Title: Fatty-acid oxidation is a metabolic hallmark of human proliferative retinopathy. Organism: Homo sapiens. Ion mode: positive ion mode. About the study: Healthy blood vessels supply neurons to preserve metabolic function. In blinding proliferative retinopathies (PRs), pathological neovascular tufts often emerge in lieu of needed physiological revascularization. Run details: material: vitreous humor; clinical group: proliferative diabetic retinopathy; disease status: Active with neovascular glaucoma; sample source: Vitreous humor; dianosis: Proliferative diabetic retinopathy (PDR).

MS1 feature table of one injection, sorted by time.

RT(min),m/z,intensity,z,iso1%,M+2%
4.68,746.562,1.2e5,-,-,-
4.68,356.941,9.7e4,-,-,-
4.69,116.071,9.0e5,1,5,-
4.69,130.086,1.3e5,-,-,-
4.69,137.046,9.6e4,-,-,-
4.70,217.107,5.9e5,-,-,-
4.70,233.063,4.7e5,1,10,-
4.70,214.096,1.2e5,-,-,-
4.71,287.100,1.4e5,-,-,-
4.71,95.049,9.4e4,-,-,-
4.72,149.071,1.0e5,-,-,-
4.73,331.105,4.1e5,1,13,-
4.73,119.068,2.0e5,-,-,-
4.73,142.996,1.1e5,-,-,-
4.75,98.512,5.4e5,-,-,-
4.75,282.120,1.4e5,-,-,-
4.76,243.134,1.3e5,-,-,-
4.77,77.039,1.3e5,-,-,-
4.77,215.087,1.0e5,-,-,-
4.78,87.044,1.2e5,-,-,-
4.78,150.020,1.0e5,-,-,-
4.78,167.070,9.8e4,-,-,-
4.79,98.984,4.6e5,-,-,-
4.79,160.023,3.2e5,-,-,-
4.79,216.094,1.4e5,-,-,-
4.79,199.100,1.4e5,-,-,-
4.79,101.060,1.3e5,-,-,-
4.79,221.063,1.3e5,-,-,-
4.79,173.081,1.1e5,-,-,-
4.79,104.107,1.0e5,-,-,-
4.79,203.047,9.2e4,-,-,-
4.79,165.983,2.4e5,-,-,-
4.79,290.009,1.4e5,-,-,-
4.79,145.069,1.1e5,-,-,-
4.79,306.991,9.7e4,-,-,-
4.79,178.991,9.1e4,-,-,-
4.81,212.074,3.7e5,-,-,-
4.81,109.028,2.9e5,-,-,-
4.81,214.155,2.5e5,-,-,-
4.81,195.102,2.5e5,-,-,-
4.81,294.003,1.5e5,-,-,-
4.81,205.071,1.1e5,-,-,-
4.82,144.065,1.7e6,-,-,-
4.82,180.087,1.6e6,-,-,-
4.82,145.049,9.9e5,-,-,-
4.82,162.076,3.4e5,-,-,-
4.82,229.988,2.5e5,-,-,-
4.82,155.974,2.0e5,-,-,-
4.82,383.116,1.9e5,-,-,-
4.82,433.154,1.1e5,-,-,-
4.82,140.068,9.5e4,-,-,-
4.83,223.081,4.6e5,-,-,-
4.83,275.993,4.3e5,-,-,-
4.83,391.102,2.6e5,-,-,-
4.83,410.051,2.2e5,1,16,-
4.83,233.956,1.9e5,-,-,-
4.83,281.030,1.2e5,-,-,-
4.84,214.095,2.7e5,-,-,-
4.84,365.105,2.5e5,1,16,-
4.84,437.193,1.6e5,1,27,-
4.84,317.020,9.9e4,-,-,-
4.84,156.042,9.0e4,-,-,-
4.85,85.028,1.2e6,-,-,-
4.85,151.061,9.1e5,1,7,-
4.85,220.045,1.5e5,-,-,-
4.85,181.090,1.1e5,-,-,-
4.85,200.044,9.7e4,-,-,-
4.86,244.079,4.3e5,1,12,-
4.86,170.027,1.7e5,-,-,-
4.86,121.065,1.1e5,-,-,-
4.87,172.956,6.6e5,-,-,-
4.87,366.067,1.2e5,-,-,-
4.87,258.118,1.2e5,-,-,-
4.87,197.001,1.1e5,-,-,-
4.88,239.149,1.5e6,1,10,-
4.88,215.089,2.1e5,-,-,-
4.88,283.104,1.2e5,-,-,-
4.88,373.038,1.1e5,-,-,-
4.89,79.021,1.7e6,1,2,-
4.89,216.096,1.7e5,-,-,-
4.89,256.175,1.2e5,-,-,-
4.90,110.020,1.6e6,-,-,-
4.90,172.956,1.5e6,1,4,8
4.90,160.097,7.0e5,1,7,-
4.90,269.088,6.6e5,1,12,-
4.90,138.043,6.0e5,-,-,-
4.90,368.082,5.2e5,-,-,-
4.90,372.113,2.4e5,-,-,-
4.90,213.983,2.3e5,-,-,-
4.90,89.507,1.7e5,-,-,-
4.90,174.969,1.5e5,-,-,-
4.90,139.988,1.5e5,-,-,-
4.90,110.522,1.3e5,-,-,-
4.90,377.069,1.0e5,-,-,-
4.90,167.974,1.0e5,-,-,-
4.91,142.086,1.6e5,-,-,-
4.91,215.016,1.1e5,-,-,-
4.91,122.024,9.7e4,-,-,-
4.92,137.049,3.1e5,-,-,-
4.93,110.035,1.2e5,-,-,-
4.93,182.104,1.1e5,-,-,-
4.93,120.065,1.1e5,-,-,-
4.93,259.104,7.4e5,1,9,-
4.93,307.026,1.1e5,-,-,-
4.94,127.061,2.4e5,-,-,-
4.94,214.094,2.0e5,-,-,-
4.94,371.101,1.6e5,-,-,-
4.94,307.044,1.1e5,-,-,-
4.94,277.089,9.6e4,-,-,-
4.95,233.063,3.7e5,-,-,-
4.96,77.039,1.3e5,-,-,-
4.97,199.108,9.8e5,1,7,-
4.97,123.092,7.4e5,-,-,-
4.97,217.089,1.7e5,-,-,-
4.97,161.096,1.2e5,-,-,-
4.98,281.086,1.5e5,-,-,-
4.99,214.085,2.4e5,-,-,-
5.00,217.107,6.7e5,-,-,-
5.00,449.149,4.3e5,1,21,-
5.00,466.175,1.7e5,1,24,-
5.00,77.038,9.9e4,-,-,-
5.00,185.092,2.4e5,-,-,-
5.00,175.058,1.5e5,-,-,-
5.04,213.123,4.5e5,1,9,-
5.04,173.081,1.1e5,-,-,-
5.04,461.363,9.8e4,-,-,-
5.06,110.521,8.9e4,-,-,-
5.07,77.039,1.1e5,-,-,-
5.09,175.048,1.1e6,1,7,-
5.09,268.104,6.0e5,1,13,-
5.09,110.521,1.1e5,-,-,-
5.10,136.039,1.5e6,1,7,-
5.10,184.985,2.6e5,-,-,-
5.11,154.050,1.6e6,1,6,-
5.11,177.066,2.1e5,-,-,-
5.12,89.507,2.8e5,-,-,-
5.13,146.980,1.2e6,-,-,-
5.13,159.969,6.9e5,-,-,-
5.13,131.930,5.4e5,-,-,-
5.13,111.020,3.0e5,-,-,-
5.13,140.962,1.5e5,-,-,-
5.13,140.996,1.2e5,-,-,-
5.13,215.980,1.1e5,-,-,-
5.13,170.961,1.0e5,-,-,-
5.13,426.324,9.9e4,-,-,-
5.13,215.095,9.7e4,-,-,-
5.14,113.964,1.2e6,-,-,-
5.14,154.990,7.6e5,-,-,-
5.14,180.990,6.1e5,-,-,-
5.14,184.985,5.7e5,-,-,-
5.14,97.969,3.8e5,-,-,-
5.14,213.983,3.4e5,-,-,-
5.14,110.522,3.2e5,-,-,-
5.14,139.988,3.2e5,-,-,-
5.14,181.988,2.4e5,-,-,-
5.14,109.022,2.3e5,-,-,-
5.14,97.514,2.1e5,-,-,-
5.14,133.927,2.1e5,-,-,-
5.14,186.981,2.1e5,-,-,-
5.14,287.889,2.0e5,-,-,-
5.14,99.014,1.8e5,-,-,-
5.14,328.915,1.5e5,-,-,-
5.14,318.886,1.5e5,-,-,-
5.14,142.959,9.5e4,-,-,-
5.14,451.164,9.7e5,1,21,-
5.14,496.222,1.4e5,-,-,-
5.14,395.102,1.1e5,-,-,-
5.15,166.072,1.3e5,-,-,-
5.16,257.074,4.1e5,1,7,-
5.16,159.030,3.9e5,-,-,-
5.16,74.060,3.5e5,-,-,-
5.16,298.115,1.6e5,-,-,-
5.17,140.107,1.5e6,-,-,-
5.18,109.032,2.2e5,-,-,-
5.18,214.085,2.0e5,-,-,-
5.19,233.063,3.7e5,1,8,-
5.20,217.107,7.0e5,-,-,-
5.20,111.020,2.2e5,-,-,-
5.20,227.175,2.2e5,1,17,-
5.20,110.522,2.2e5,-,-,-
5.20,133.927,1.8e5,-,-,-
5.20,99.014,1.3e5,-,-,-
5.20,77.039,1.1e5,-,-,-
5.20,141.102,1.1e5,-,-,-
5.20,149.940,9.4e4,-,-,-
5.22,116.071,3.2e5,-,-,-
5.23,184.985,1.8e5,-,-,-
5.23,483.376,1.5e5,2,67,-
5.23,171.138,1.3e5,-,-,-
5.25,125.071,1.0e5,-,-,-
5.27,98.512,1.7e6,-,-,-
5.27,146.980,1.6e6,1,4,-
5.27,110.522,2.2e5,-,-,-
5.27,186.981,1.3e5,-,-,-
5.27,170.961,1.0e5,-,-,-
5.27,89.507,2.3e5,-,-,-
5.27,139.988,2.1e5,-,-,-
5.27,111.020,1.7e5,-,-,-
5.27,287.889,1.5e5,-,-,-
5.27,328.915,1.1e5,-,-,-
5.27,271.092,9.7e4,-,-,-
5.28,300.202,6.9e5,1,14,-
5.29,451.164,1.3e6,1,21,-
5.29,257.113,3.6e5,1,12,-
5.29,188.054,9.5e4,-,-,-
5.30,283.175,1.2e6,1,11,-
5.30,166.072,5.6e5,-,-,-
5.30,128.071,1.1e5,-,-,-
5.30,496.222,1.1e5,-,-,-
5.30,458.322,9.5e4,2,52,-
5.33,237.054,1.7e5,-,-,-
5.34,178.090,2.8e5,-,-,-
5.34,216.085,1.2e6,-,-,-
5.34,114.091,1.1e6,-,-,-
5.35,184.985,1.5e5,-,-,-
5.36,98.512,1.1e6,-,-,-
5.36,227.167,1.3e5,-,-,-
5.37,209.165,5.9e5,-,-,-
5.37,214.085,2.2e5,-,-,-
5.38,154.990,1.7e6,-,-,-
5.38,287.889,1.1e6,-,-,-
5.38,110.522,8.5e5,-,-,-
5.38,328.915,7.8e5,-,-,-
5.38,139.963,7.4e5,-,-,-
5.38,109.022,6.4e5,-,-,-
5.38,213.983,6.1e5,-,-,-
5.38,139.988,5.8e5,-,-,-
5.38,181.988,5.5e5,-,-,-
5.38,318.886,4.9e5,-,-,-
5.38,97.514,4.4e5,-,-,-
5.38,100.112,4.3e5,-,-,-
5.38,140.996,3.2e5,-,-,-
5.38,112.018,3.1e5,-,-,-
5.38,143.959,3.0e5,-,-,-
5.38,99.512,2.8e5,-,-,-
5.38,109.522,2.4e5,-,-,-
5.38,328.892,2.1e5,-,-,-
5.38,213.960,2.0e5,-,-,-
5.38,215.980,2.0e5,-,-,-
5.38,308.858,2.0e5,-,-,-
5.38,130.533,1.5e5,-,-,-
5.38,310.855,1.5e5,-,-,-
5.38,183.982,1.4e5,-,-,-
5.38,142.991,1.3e5,-,-,-
5.38,98.013,1.3e5,-,-,-
5.38,129.959,1.3e5,-,-,-
5.38,152.995,1.2e5,-,-,-
5.38,331.915,1.2e5,-,-,-
5.38,110.519,1.1e5,-,-,-
5.38,341.924,1.0e5,-,-,-
5.38,139.999,1.0e5,-,-,-
5.38,72.937,9.3e4,-,-,-
5.39,550.628,1.1e6,1,39,8
5.39,214.084,2.2e5,-,-,-
5.40,83.060,1.7e6,-,-,-
5.40,505.389,2.2e5,2,53,-
5.40,265.131,1.1e5,-,-,-
5.41,209.165,1.1e6,1,12,-
5.41,249.157,9.6e5,1,12,5
5.41,203.035,2.4e5,-,-,-
5.41,227.565,1.3e5,-,-,-
5.41,272.233,1.1e5,-,-,-
5.41,181.053,5.3e5,-,-,-
5.41,522.597,5.3e5,1,39,-
5.41,228.172,4.8e5,1,13,-
5.41,490.817,2.4e5,-,-,-
5.41,342.139,1.3e5,-,-,-
5.41,173.081,1.0e5,-,-,-
5.41,130.050,1.0e5,-,-,-
5.42,146.980,1.1e6,1,5,-
5.42,100.112,4.6e5,-,-,-
5.42,140.962,2.7e5,-,-,-
5.42,486.822,1.4e5,-,-,-
5.42,312.130,1.3e5,-,-,-
5.42,527.849,1.3e5,1,30,-
5.42,77.039,1.2e5,-,-,-
5.43,283.011,2.3e5,-,-,-
5.43,494.566,2.3e5,1,44,-
5.43,163.042,1.2e5,-,-,-
5.44,144.065,2.5e5,-,-,-
5.45,206.072,8.3e5,1,20,-
5.45,155.054,2.2e5,-,-,-
5.45,205.073,1.1e5,-,-,-
5.46,111.020,5.4e5,-,-,-
5.46,110.522,4.4e5,-,-,-
5.46,214.094,1.8e5,-,-,-
5.46,112.018,1.6e5,-,-,-
5.46,98.014,1.6e5,-,-,-
5.46,277.860,9.8e4,-,-,-
5.46,305.899,9.8e4,-,-,-
5.47,287.889,3.8e5,-,-,-
5.47,109.022,3.2e5,-,-,-
5.47,186.981,3.2e5,-,-,-
5.47,226.082,2.6e5,-,-,-
5.47,272.982,2.6e5,-,-,-
5.47,97.514,2.6e5,-,-,-
5.47,328.915,2.2e5,-,-,-
5.47,170.961,1.9e5,-,-,-
5.47,318.887,1.8e5,-,-,-
5.47,174.956,1.7e5,-,-,-
5.47,278.032,1.6e5,-,-,-
5.47,491.374,1.3e5,2,55,-
5.47,182.989,9.7e4,-,-,-
5.48,126.055,1.3e5,-,-,-
5.48,112.050,9.9e4,-,-,-
5.48,146.980,1.5e6,-,-,-
5.48,204.087,9.7e5,-,-,-
5.48,186.076,5.4e5,1,12,-
5.48,152.057,5.2e5,-,-,-
5.48,222.097,4.7e5,1,9,-
5.48,174.039,4.3e5,-,-,-
5.48,138.055,2.7e5,-,-,-
5.48,267.155,1.6e5,-,-,-
5.48,189.094,1.2e5,-,-,-
5.52,260.053,9.0e4,-,-,-
5.53,342.139,1.0e5,-,-,-
5.55,335.095,1.1e6,1,11,-
5.55,527.403,2.4e5,2,67,-
5.55,376.267,1.5e5,-,-,-
5.57,154.990,1.3e6,1,3,-
5.57,184.985,1.1e6,1,5,37
5.57,131.930,1.0e6,-,-,-
5.57,287.889,8.0e5,-,-,-
5.57,89.507,7.7e5,-,-,-
5.57,110.522,6.3e5,-,-,-
5.57,139.988,5.4e5,-,-,-
5.57,99.014,4.6e5,-,-,-
5.57,328.915,4.6e5,-,-,-
5.57,318.886,3.9e5,-,-,-
5.57,109.022,3.8e5,-,-,-
5.57,133.927,3.4e5,-,-,-
5.57,143.959,3.2e5,-,-,-
5.57,97.514,3.0e5,-,-,-
5.57,140.996,2.8e5,-,-,-
5.57,99.512,2.1e5,-,-,-
5.57,109.522,1.8e5,-,-,-
5.57,277.860,1.8e5,-,-,-
5.57,112.018,1.8e5,-,-,-
5.57,308.857,1.8e5,-,-,-
5.57,305.899,1.4e5,-,-,-
5.57,110.520,1.4e5,-,-,-
5.57,98.014,1.3e5,-,-,-
5.57,111.968,1.2e5,-,-,-
5.57,182.981,9.3e4,-,-,-
5.61,136.062,2.3e5,-,-,-
5.61,430.389,9.3e4,1,25,-
5.62,513.387,1.4e5,2,49,-
5.63,326.378,2.4e5,1,24,-
5.63,263.110,9.7e4,-,-,-
5.64,214.084,1.5e5,-,-,-
5.64,305.899,1.1e5,-,-,-
5.65,348.326,1.3e5,1,28,-
5.65,99.013,1.3e5,-,-,-
5.66,344.228,9.9e5,1,13,-
5.66,327.201,3.9e5,1,16,-
5.67,83.060,1.6e6,-,-,-
5.67,367.238,4.8e5,1,25,-
5.67,360.362,2.0e5,1,29,-
5.67,173.081,1.0e5,-,-,-
5.68,337.248,1.2e5,-,-,-
5.68,298.347,3.5e5,1,23,-
5.69,114.091,8.2e5,-,-,-
5.70,99.080,3.3e5,-,-,-
5.70,549.416,2.8e5,2,56,-
5.71,332.331,9.6e5,1,24,3
5.72,321.144,1.1e5,-,-,-
5.73,204.087,1.4e5,-,-,-
5.73,414.430,1.3e5,-,-,-
5.74,111.020,5.0e5,-,-,-
5.74,141.110,1.7e5,-,-,-
5.74,354.932,1.4e5,-,-,-
5.74,382.927,1.2e5,-,-,-
5.74,213.959,1.0e5,-,-,-
5.75,131.930,1.5e6,-,-,-
5.75,180.990,1.5e6,1,4,10
5.75,287.889,1.5e6,-,-,-
5.75,139.988,1.1e6,-,-,-
5.75,139.963,1.0e6,-,-,-
5.75,223.988,1.0e6,-,-,-
5.75,97.969,1.0e6,-,-,-
5.75,328.915,9.1e5,1,9,11
5.75,89.507,9.0e5,-,-,-
5.75,186.981,8.1e5,-,-,-
5.75,213.983,7.9e5,-,-,-
5.75,110.522,7.6e5,-,-,-
5.75,181.988,7.2e5,1,12,69
5.75,318.886,6.1e5,-,-,-
5.75,143.959,5.5e5,-,-,-
5.75,140.962,5.4e5,-,-,-
5.75,224.012,5.0e5,1,6,30
5.75,133.927,4.9e5,-,-,-
5.75,142.962,4.7e5,1,12,-
5.75,109.022,4.5e5,-,-,-
5.75,328.892,4.1e5,-,-,-
5.75,99.014,4.0e5,-,-,-
5.75,141.983,3.5e5,-,-,-
5.75,97.514,3.4e5,-,-,-
5.75,99.512,3.4e5,-,-,-
5.75,308.857,3.1e5,-,-,-
5.75,112.018,3.1e5,-,-,-
